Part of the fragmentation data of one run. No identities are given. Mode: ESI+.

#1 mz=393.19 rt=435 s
227.1076 (425) | 241.1222 (405) | 255.1383 (423) | 269.1535 (396) | 297.1480 (481) | 315.1221 (402) | 315.1584 (622) | 361.1254 (411) | 375.1818 (557) | 393.1917 (999)

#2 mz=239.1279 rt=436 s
107.0493 (214) | 107.0856 (200) | 133.1013 (290) | 135.1169 (167) | 147.0806 (149) | 161.0963 (521) | 179.1069 (999) | 189.0912 (341) | 207.1019 (322) | 239.1280 (170)

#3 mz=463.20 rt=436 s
93.0701 (119) | 95.0494 (108) | 145.1012 (108) | 265.1220 (123) | 325.1438 (143) | 339.1594 (156) | 385.1639 (136) | 445.1831 (198) | 447.3497 (156) | 463.1996 (999)

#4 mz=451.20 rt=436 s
107.0854 (832) | 295.1322 (958) | 327.1596 (874) | 355.1523 (999) | 359.1500 (871) | 373.1650 (972) | 401.1578 (932) | 419.1758 (952) | 433.1842 (851) | 447.3465 (896)

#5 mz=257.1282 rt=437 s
179.1067 (84) | 184.1121 (85) | 200.0944 (99) | 212.1072 (177) | 228.0891 (375) | 229.0984 (340) | 229.1339 (554) | 241.0974 (87) | 242.1052 (519) | 257.1294 (999)

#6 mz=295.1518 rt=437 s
161.0963 (105) | 175.1118 (159) | 189.1277 (112) | 203.1070 (138) | 217.1231 (156) | 231.1382 (98) | 235.1328 (146) | 263.1270 (133) | 277.1432 (138) | 295.1511 (999)

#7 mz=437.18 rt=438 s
239.1081 (106) | 253.1217 (104) | 271.1344 (107) | 299.1292 (137) | 327.1238 (102) | 341.1772 (100) | 359.1479 (121) | 377.1617 (95) | 405.1528 (148) | 437.1819 (999)

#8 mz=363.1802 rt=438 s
243.1378 (215) | 257.1531 (217) | 271.1335 (212) | 285.1483 (341) | 299.1638 (275) | 303.1592 (227) | 317.1750 (260) | 327.1590 (212) | 345.1703 (460) | 363.1803 (999)

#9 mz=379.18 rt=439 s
241.1226 (292) | 255.1384 (278) | 273.1469 (238) | 283.1333 (238) | 287.1278 (250) | 301.1432 (381) | 319.1540 (282) | 347.1501 (262) | 361.1645 (316) | 379.1746 (999)

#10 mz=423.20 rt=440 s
257.1170 (767) | 271.1312 (748) | 285.1100 (797) | 285.1435 (769) | 299.1250 (752) | 327.1563 (980) | 345.1302 (740) | 345.1669 (797) | 373.1666 (771) | 391.1323 (999)

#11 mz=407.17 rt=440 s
227.1079 (123) | 269.1169 (125) | 283.1329 (116) | 301.1431 (121) | 329.1385 (173) | 347.1498 (120) | 375.1413 (220) | 389.1526 (129) | 389.2039 (134) | 407.1683 (999)

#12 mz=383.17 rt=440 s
227.1075 (640) | 245.1171 (768) | 273.1124 (693) | 287.1276 (647) | 291.1226 (625) | 305.1383 (999) | 333.1336 (649) | 351.1427 (712) | 365.1601 (658) | 383.1741 (889)

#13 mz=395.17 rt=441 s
215.1072 (255) | 229.1231 (248) | 257.1178 (323) | 271.1331 (263) | 285.1121 (249) | 303.1229 (235) | 317.1385 (368) | 345.1338 (232) | 363.1441 (318) | 395.1686 (999)

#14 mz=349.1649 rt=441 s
229.1224 (280) | 243.1386 (291) | 271.1331 (330) | 285.1487 (250) | 289.1438 (308) | 303.1590 (351) | 317.1395 (223) | 331.1542 (344) | 331.1908 (259) | 349.1642 (999)

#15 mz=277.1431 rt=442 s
139.0391 (406) | 171.1170 (160) | 175.0754 (380) | 189.1275 (177) | 199.1121 (152) | 217.1219 (177) | 231.1380 (252) | 245.0917 (196) | 259.1328 (211) | 277.1432 (999)

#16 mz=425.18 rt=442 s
227.1076 (816) | 241.1221 (681) | 269.1198 (702) | 287.1279 (999) | 301.1436 (721) | 315.1229 (911) | 329.1415 (699) | 347.1494 (834) | 375.1441 (680) | 393.1535 (742)

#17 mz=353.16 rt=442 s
173.0965 (215) | 187.1118 (199) | 215.1072 (238) | 233.1175 (228) | 247.1332 (196) | 261.1119 (192) | 275.1273 (270) | 321.1320 (199) | 335.1853 (202) | 353.1575 (999)

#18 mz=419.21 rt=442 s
109.0649 (477) | 253.1225 (462) | 327.1640 (447) | 341.1402 (637) | 341.1720 (540) | 355.1908 (519) | 387.1470 (458) | 401.1586 (473) | 401.2029 (596) | 419.2078 (999)

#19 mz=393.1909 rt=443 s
227.1076 (354) | 241.1224 (396) | 269.1523 (415) | 297.1480 (352) | 315.1222 (374) | 315.1589 (553) | 329.1749 (361) | 361.1263 (430) | 375.1817 (600) | 393.1915 (999)

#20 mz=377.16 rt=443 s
183.1171 (102) | 215.1072 (116) | 229.1217 (105) | 271.1333 (146) | 299.1276 (129) | 317.1416 (145) | 345.1383 (281) | 359.1484 (137) | 359.1858 (147) | 377.1580 (999)

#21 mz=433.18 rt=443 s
119.0859 (819) | 183.1172 (674) | 189.0911 (693) | 267.1382 (685) | 309.1481 (999) | 313.1434 (710) | 355.1538 (878) | 369.1715 (800) | 401.1588 (940) | 415.1687 (881)

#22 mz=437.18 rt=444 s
257.1184 (87) | 271.1346 (93) | 299.1292 (134) | 327.1290 (90) | 327.1614 (89) | 331.1559 (102) | 359.1520 (125) | 401.2017 (86) | 405.1523 (133) | 437.1822 (999)

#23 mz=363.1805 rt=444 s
157.1012 (255) | 225.1280 (246) | 257.1536 (292) | 285.1486 (407) | 299.1638 (313) | 303.1591 (276) | 317.1746 (289) | 331.1547 (321) | 345.1706 (479) | 363.1806 (999)

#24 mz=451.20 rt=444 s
84.0810 (576) | 143.0858 (481) | 175.1441 (999) | 267.1382 (472) | 313.1431 (444) | 327.1588 (492) | 355.1541 (450) | 373.1656 (606) | 419.1758 (735) | 447.3480 (529)

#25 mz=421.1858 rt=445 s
241.1225 (137) | 255.1373 (127) | 283.1327 (189) | 311.1268 (135) | 325.1432 (156) | 343.1546 (171) | 361.1654 (131) | 389.1593 (186) | 403.1729 (191) | 421.1849 (999)

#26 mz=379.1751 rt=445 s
227.1076 (254) | 241.1228 (297) | 259.1328 (244) | 273.1485 (248) | 301.1432 (324) | 315.1589 (239) | 319.1544 (252) | 347.1488 (345) | 361.1645 (280) | 379.1747 (999)

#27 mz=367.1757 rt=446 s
215.1070 (592) | 229.1224 (663) | 243.1383 (516) | 257.1169 (505) | 289.1436 (776) | 303.1588 (528) | 317.1385 (582) | 335.1494 (636) | 349.1653 (638) | 367.1738 (999)

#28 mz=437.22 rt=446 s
101.0599 (483) | 211.1124 (380) | 285.1123 (398) | 299.1281 (529) | 327.1230 (494) | 345.1342 (416) | 359.1499 (557) | 373.1306 (602) | 405.1563 (999) | 419.2152 (385)

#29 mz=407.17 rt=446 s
241.1227 (139) | 269.1177 (137) | 269.1522 (119) | 283.1330 (132) | 301.1434 (125) | 329.1382 (138) | 347.1494 (123) | 375.1400 (132) | 389.2008 (125) | 407.1683 (999)

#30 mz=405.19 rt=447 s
239.1432 (232) | 281.1534 (219) | 299.1275 (213) | 313.1436 (210) | 327.1594 (313) | 345.1706 (216) | 359.1864 (244) | 373.1236 (224) | 387.1809 (418) | 405.1921 (999)

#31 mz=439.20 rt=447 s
227.1072 (549) | 241.1220 (636) | 255.1383 (576) | 269.1171 (559) | 301.1432 (713) | 329.1388 (749) | 361.1654 (778) | 389.1596 (600) | 407.1761 (634) | 439.2028 (999)

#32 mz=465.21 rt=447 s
107.0857 (761) | 109.0650 (855) | 161.0966 (714) | 171.1172 (725) | 241.1226 (891) | 267.1382 (726) | 295.1325 (760) | 355.1533 (764) | 387.1852 (878) | 433.1483 (999)

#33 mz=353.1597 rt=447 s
173.0962 (391) | 205.1221 (331) | 215.1072 (434) | 219.1020 (401) | 229.1230 (340) | 233.1171 (323) | 243.1018 (321) | 261.1121 (382) | 275.1278 (375) | 353.1584 (999)

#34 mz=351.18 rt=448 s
219.1017 (511) | 231.1015 (502) | 245.1171 (541) | 259.1323 (548) | 273.1496 (673) | 287.1648 (538) | 291.1234 (844) | 305.1390 (446) | 333.1710 (719) | 351.1811 (999)

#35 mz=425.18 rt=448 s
199.1121 (276) | 227.1076 (293) | 241.1230 (316) | 269.1169 (274) | 273.1122 (328) | 287.1273 (365) | 315.1219 (359) | 347.1498 (351) | 393.1573 (473) | 425.1859 (999)

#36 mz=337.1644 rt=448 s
217.1228 (354) | 231.1376 (328) | 245.1174 (308) | 245.1535 (288) | 259.1328 (426) | 273.1486 (275) | 291.1585 (288) | 305.1375 (336) | 319.1544 (407) | 337.1631 (999)

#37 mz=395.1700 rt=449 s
173.0964 (204) | 215.1075 (229) | 229.1229 (243) | 257.1169 (271) | 285.1117 (203) | 317.1385 (267) | 317.1747 (221) | 345.1343 (226) | 363.1437 (253) | 395.1687 (999)

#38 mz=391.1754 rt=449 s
149.0236 (858) | 253.1235 (114) | 271.1328 (106) | 285.1480 (138) | 313.1428 (153) | 331.1538 (132) | 345.1699 (113) | 359.1493 (149) | 373.1624 (178) | 391.1729 (999)

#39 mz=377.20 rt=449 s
211.1125 (491) | 229.1225 (521) | 239.1072 (497) | 257.1176 (474) | 299.1272 (594) | 299.1635 (707) | 317.1384 (555) | 359.1480 (598) | 359.1862 (663) | 377.1967 (999)

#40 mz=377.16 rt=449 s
211.1118 (109) | 257.1182 (112) | 271.1331 (113) | 285.1483 (112) | 299.1268 (110) | 299.1634 (141) | 317.1385 (115) | 359.1477 (118) | 359.1865 (194) | 377.1577 (999)

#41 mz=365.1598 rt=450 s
199.1116 (170) | 227.1071 (171) | 245.1168 (194) | 259.1324 (164) | 287.1278 (239) | 305.1384 (213) | 333.1330 (196) | 347.1487 (181) | 347.1863 (255) | 365.1580 (999)

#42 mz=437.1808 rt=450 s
173.0963 (98) | 257.1181 (112) | 271.1339 (101) | 299.1283 (138) | 313.1434 (99) | 327.1286 (109) | 327.1543 (108) | 341.1778 (106) | 405.1514 (149) | 437.1812 (999)

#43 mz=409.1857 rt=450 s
253.1229 (365) | 271.1328 (436) | 285.1481 (330) | 299.1280 (376) | 313.1432 (372) | 331.1543 (574) | 359.1494 (428) | 377.1604 (461) | 391.1725 (353) | 409.1869 (999)

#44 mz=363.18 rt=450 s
225.1275 (250) | 243.1375 (262) | 257.1543 (260) | 285.1480 (420) | 303.1585 (328) | 317.1749 (342) | 327.1593 (242) | 331.1543 (256) | 345.1701 (427) | 363.1801 (999)

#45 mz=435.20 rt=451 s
297.1482 (651) | 311.1633 (860) | 315.1591 (640) | 325.1436 (653) | 357.1706 (999) | 371.1861 (617) | 385.1638 (731) | 403.1371 (769) | 403.1830 (941) | 417.1918 (620)

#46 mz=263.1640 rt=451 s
119.0856 (85) | 133.1013 (74) | 147.0806 (107) | 159.1171 (71) | 161.0961 (111) | 189.0907 (107) | 203.1431 (98) | 207.1014 (93) | 245.1534 (105) | 263.1642 (999)

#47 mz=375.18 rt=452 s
119.0858 (115) | 269.1205 (115) | 269.1534 (145) | 297.1481 (174) | 311.1640 (170) | 315.1230 (115) | 315.1589 (152) | 329.1753 (173) | 357.1704 (240) | 375.1797 (999)

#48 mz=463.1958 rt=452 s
95.0493 (90) | 95.0858 (81) | 107.0856 (85) | 325.1432 (82) | 385.1634 (95) | 413.1604 (86) | 431.1727 (153) | 445.1844 (81) | 447.3481 (122) | 463.1974 (999)

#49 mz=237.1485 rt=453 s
113.0598 (77) | 123.0805 (354) | 124.0884 (76) | 125.0962 (172) | 145.1013 (94) | 177.0911 (97) | 177.1276 (147) | 205.1224 (97) | 219.1382 (108) | 237.1487 (999)

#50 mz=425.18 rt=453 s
227.1073 (306) | 241.1223 (263) | 245.1176 (281) | 255.1024 (251) | 269.1175 (264) | 287.1280 (314) | 315.1225 (316) | 347.1479 (304) | 393.1542 (260) | 425.1863 (999)

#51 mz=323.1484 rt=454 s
109.0650 (214) | 203.1071 (192) | 217.1224 (236) | 231.1015 (222) | 245.1176 (225) | 263.1271 (184) | 265.1437 (190) | 291.1222 (240) | 305.1750 (167) | 323.1476 (999)

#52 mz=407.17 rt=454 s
255.1380 (134) | 269.1173 (151) | 269.1531 (108) | 283.1381 (111) | 283.1641 (105) | 329.1381 (158) | 329.1757 (130) | 375.1417 (190) | 389.2021 (142) | 407.1686 (999)

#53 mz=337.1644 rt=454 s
199.1116 (317) | 213.1279 (331) | 217.1227 (398) | 235.1330 (495) | 259.1328 (525) | 273.1485 (355) | 277.1435 (393) | 305.1378 (367) | 319.1536 (546) | 337.1636 (999)

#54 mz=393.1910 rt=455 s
255.1378 (428) | 269.1516 (406) | 283.1310 (400) | 297.1464 (410) | 301.1410 (371) | 315.1565 (524) | 361.1255 (444) | 361.1671 (420) | 375.1778 (467) | 393.1899 (999)

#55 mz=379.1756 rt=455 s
213.1280 (246) | 241.1225 (269) | 255.1381 (253) | 287.1274 (284) | 301.1430 (372) | 315.1589 (260) | 319.1537 (264) | 347.1495 (266) | 361.1648 (335) | 379.1744 (999)

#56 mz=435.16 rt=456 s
93.0699 (81) | 145.1012 (79) | 161.0962 (87) | 255.1382 (91) | 311.1634 (87) | 343.1554 (86) | 357.1708 (85) | 403.1829 (105) | 417.1912 (121) | 435.1560 (999)

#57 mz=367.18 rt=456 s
76.0396 (999) | 95.0857 (513) | 215.1073 (428) | 229.1223 (633) | 261.1484 (429) | 275.1284 (434) | 289.1434 (653) | 317.1383 (576) | 335.1493 (626) | 349.1647 (430)

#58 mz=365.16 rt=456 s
231.1743 (230) | 259.1690 (249) | 277.1792 (367) | 287.1276 (218) | 287.1640 (233) | 301.1797 (205) | 329.1752 (234) | 333.1327 (195) | 347.1864 (390) | 365.1581 (999)

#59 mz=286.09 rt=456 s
165.0236 (12) | 182.0498 (132) | 194.0497 (542) | 209.1169 (11) | 231.0701 (11) | 237.1123 (12) | 248.0962 (19) | 250.1122 (999) | 268.1339 (13) | 286.0923 (83)

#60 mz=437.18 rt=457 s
241.1232 (82) | 299.1290 (88) | 327.1234 (102) | 327.1606 (84) | 331.1553 (82) | 359.1464 (103) | 377.1568 (97) | 387.1385 (81) | 405.1539 (166) | 437.1803 (999)

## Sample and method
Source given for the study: environmental samples
Mass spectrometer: Q Exactive
Study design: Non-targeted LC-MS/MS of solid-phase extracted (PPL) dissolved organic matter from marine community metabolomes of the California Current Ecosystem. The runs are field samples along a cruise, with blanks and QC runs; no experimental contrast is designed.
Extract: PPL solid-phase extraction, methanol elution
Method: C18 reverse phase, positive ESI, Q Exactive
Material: seawater dissolved organic matter
Latitude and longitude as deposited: 34.85 N, 121.43 W
Dataset: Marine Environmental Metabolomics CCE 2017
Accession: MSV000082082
